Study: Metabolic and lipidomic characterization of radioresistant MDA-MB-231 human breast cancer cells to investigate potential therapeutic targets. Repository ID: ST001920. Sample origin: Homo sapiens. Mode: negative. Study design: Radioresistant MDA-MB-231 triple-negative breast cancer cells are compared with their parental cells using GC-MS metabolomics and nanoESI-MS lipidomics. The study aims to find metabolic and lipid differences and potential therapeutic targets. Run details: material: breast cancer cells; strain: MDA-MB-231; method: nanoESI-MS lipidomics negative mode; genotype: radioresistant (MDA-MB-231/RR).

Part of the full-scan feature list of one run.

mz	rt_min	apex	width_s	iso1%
785.5	0.02	1.0e4	2	-
562.8	0.03	1.7e4	1	-
789.6	0.03	8.1e3	2	-
788.0	0.03	1.2e4	9	-
535.3	0.05	1.0e4	2	-
566.3	0.06	1.1e4	3	-
788.4	0.06	1.5e4	5	-
565.2	0.07	1.6e4	12	-
582.7	0.07	8.2e3	12	-
585.2	0.07	1.6e4	1	-
885.6	0.07	1.0e4	3	-
747.6	0.07	9.3e3	6	-
616.0	0.07	8.4e3	8	-
535.0	0.08	1.0e4	7	-
785.4	0.08	8.9e3	2	-
578.1	0.08	8.2e3	7	49
885.7	0.08	1.0e4	2	-
807.6	0.08	8.6e3	9	-
759.9	0.09	9.1e3	4	69
586.8	0.09	1.1e4	8	-
585.9	0.09	9.0e3	5	-
583.0	0.09	8.2e3	2	-
558.9	0.10	8.7e3	8	-
787.6	0.10	8.2e3	3	-
564.0	0.10	1.3e4	1	-
788.4	0.10	1.3e4	6	-
594.1	0.10	1.1e4	6	-
885.6	0.11	1.1e4	1	64
561.2	0.11	8.7e3	6	-
509.1	0.11	7.9e3	8	-
584.3	0.11	1.4e4	1	-
586.0	0.11	9.9e3	15	-
788.2	0.12	1.3e4	11	-
760.3	0.12	9.7e3	3	57
583.0	0.12	8.4e3	6	-
886.6	0.12	7.8e3	5	-
785.4	0.12	8.9e3	2	-
594.3	0.13	1.1e4	2	-
585.8	0.13	8.9e3	3	-
747.6	0.13	7.7e3	3	-
586.1	0.13	9.5e3	3	-
561.0	0.13	8.4e3	1	-
562.1	0.13	1.0e4	7	-
608.2	0.13	7.7e3	6	-
564.6	0.13	1.2e4	5	-
585.5	0.14	1.4e4	5	-
535.1	0.15	1.1e4	6	-
885.6	0.15	1.2e4	6	-
559.0	0.15	8.8e3	9	-
561.1	0.15	9.6e3	2	-
587.2	0.15	8.9e3	2	-
583.0	0.15	8.1e3	4	-
789.4	0.15	7.7e3	12	71
785.7	0.15	1.2e4	4	-
566.4	0.15	7.8e3	2	-
536.6	0.16	8.6e3	1	-
786.0	0.16	1.5e4	12	-
537.0	0.16	1.5e4	6	49
566.1	0.16	1.0e4	9	-
562.3	0.16	9.6e3	3	-
747.6	0.16	8.4e3	2	-
584.5	0.16	1.7e4	6	-
885.6	0.16	1.3e4	4	-
609.1	0.16	7.8e3	7	-
561.0	0.17	9.3e3	1	-
788.0	0.17	1.0e4	1	-
759.9	0.17	8.8e3	4	-
536.1	0.17	8.7e3	10	-
563.1	0.17	2.1e4	9	-
562.7	0.18	1.7e4	2	-
748.6	0.18	7.6e3	8	47
760.6	0.18	8.2e3	4	53
608.9	0.18	7.9e3	12	-
608.1	0.18	8.4e3	15	-
610.1	0.18	7.5e3	4	-
561.1	0.19	8.0e3	2	-
562.3	0.19	8.0e3	1	-
807.5	0.19	7.7e3	8	-
759.8	0.19	7.6e3	9	-
585.1	0.20	1.9e4	3	52
586.3	0.20	1.2e4	22	-
584.1	0.20	9.2e3	3	-
747.6	0.20	8.9e3	4	66
534.8	0.20	8.4e3	1	-
594.2	0.20	1.2e4	5	-
562.5	0.21	1.5e4	4	-
563.8	0.21	1.0e4	2	-
788.5	0.21	1.5e4	6	47
787.7	0.21	7.9e3	4	-
568.2	0.21	7.7e3	8	-
565.0	0.21	1.5e4	2	-
535.0	0.21	1.2e4	11	-
885.7	0.21	9.0e3	1	83
586.5	0.22	1.2e4	8	-
788.6	0.22	1.2e4	2	-
786.1	0.22	1.6e4	14	-
564.5	0.22	1.3e4	4	-
610.3	0.22	9.0e3	12	-
561.8	0.22	8.6e3	12	-
610.9	0.22	8.9e3	11	-
582.9	0.22	8.7e3	13	-
608.3	0.23	7.7e3	4	-
761.3	0.23	7.6e3	9	-
584.0	0.23	8.5e3	1	-
594.2	0.23	1.1e4	3	-
786.7	0.23	9.7e3	1	-
582.6	0.23	8.0e3	7	-
596.2	0.23	7.9e3	5	-
747.6	0.24	8.6e3	6	-
584.2	0.24	1.3e4	2	-
616.0	0.24	7.8e3	19	-
788.4	0.24	1.5e4	6	-
585.7	0.24	8.3e3	2	-
611.1	0.25	8.3e3	11	-
616.2	0.25	7.8e3	2	52
537.1	0.25	1.6e4	7	-
584.9	0.25	1.6e4	2	-
565.0	0.25	1.6e4	12	50
760.2	0.25	1.0e4	5	-
563.6	0.25	1.5e4	1	-
564.1	0.25	1.4e4	8	-
785.5	0.25	1.0e4	2	-
562.1	0.25	9.3e3	4	-
807.9	0.26	9.0e3	4	-
594.5	0.26	8.3e3	1	-
564.7	0.26	1.2e4	6	-
561.1	0.26	8.6e3	6	-
535.4	0.26	9.4e3	1	-
563.9	0.26	1.2e4	1	-
594.2	0.27	1.1e4	2	-
562.9	0.27	1.9e4	2	-
585.0	0.27	2.2e4	5	-
566.1	0.27	9.2e3	11	-
537.1	0.28	1.4e4	5	-
787.1	0.28	1.1e4	15	-
885.6	0.28	1.3e4	4	-
536.2	0.28	9.6e3	11	-
616.2	0.28	7.9e3	6	-
584.5	0.29	1.6e4	4	-
563.8	0.29	1.1e4	1	-
565.3	0.29	1.3e4	1	-
747.6	0.29	8.7e3	4	-
610.3	0.29	7.8e3	10	-
789.4	0.29	7.8e3	9	-
560.7	0.29	7.7e3	7	-
558.9	0.30	9.4e3	12	-
807.4	0.30	8.7e3	7	-
786.4	0.30	1.6e4	11	-
535.2	0.31	1.2e4	6	-
886.6	0.31	8.2e3	5	-
760.2	0.31	1.0e4	13	-
586.7	0.31	1.2e4	4	49
537.1	0.32	1.6e4	4	-
587.1	0.32	1.1e4	9	53
787.8	0.32	9.4e3	6	-
610.1	0.32	9.1e3	8	-
887.7	0.32	7.9e3	4	54
562.3	0.33	1.0e4	4	-
584.8	0.33	1.8e4	4	-
760.7	0.33	9.1e3	10	-
583.1	0.33	8.2e3	7	-
807.7	0.33	8.1e3	13	-
786.9	0.33	9.5e3	1	-
608.7	0.33	9.2e3	13	-
586.8	0.34	1.0e4	15	54
614.1	0.34	7.5e3	7	-
594.2	0.34	1.1e4	4	-
610.4	0.34	8.3e3	13	-
586.7	0.35	1.1e4	2	-
786.5	0.35	1.3e4	1	-
611.1	0.35	7.7e3	3	-
562.8	0.35	1.8e4	3	-
535.2	0.35	1.1e4	4	-
535.6	0.35	8.6e3	2	-
885.8	0.36	9.1e3	1	-
565.4	0.36	1.2e4	2	-
785.7	0.37	1.4e4	4	-
594.2	0.37	1.4e4	5	-
584.0	0.37	8.4e3	3	-
563.8	0.37	1.1e4	4	-
760.5	0.37	9.2e3	4	75
562.0	0.37	8.1e3	6	-
562.3	0.37	8.6e3	1	-
537.1	0.38	1.5e4	9	-
759.9	0.38	9.1e3	5	-
564.2	0.38	1.4e4	14	-
607.0	0.38	8.1e3	11	-
885.6	0.38	1.2e4	7	59
789.4	0.38	8.2e3	8	-
535.0	0.38	1.1e4	5	-
566.2	0.39	9.9e3	6	-
609.1	0.39	7.7e3	9	-
585.1	0.39	1.9e4	4	-
807.8	0.39	9.3e3	13	-
747.6	0.39	9.2e3	8	-
582.5	0.39	8.2e3	4	-
608.4	0.39	8.1e3	9	-
536.1	0.39	7.6e3	8	-
788.4	0.39	1.3e4	8	-
584.1	0.40	1.0e4	3	-
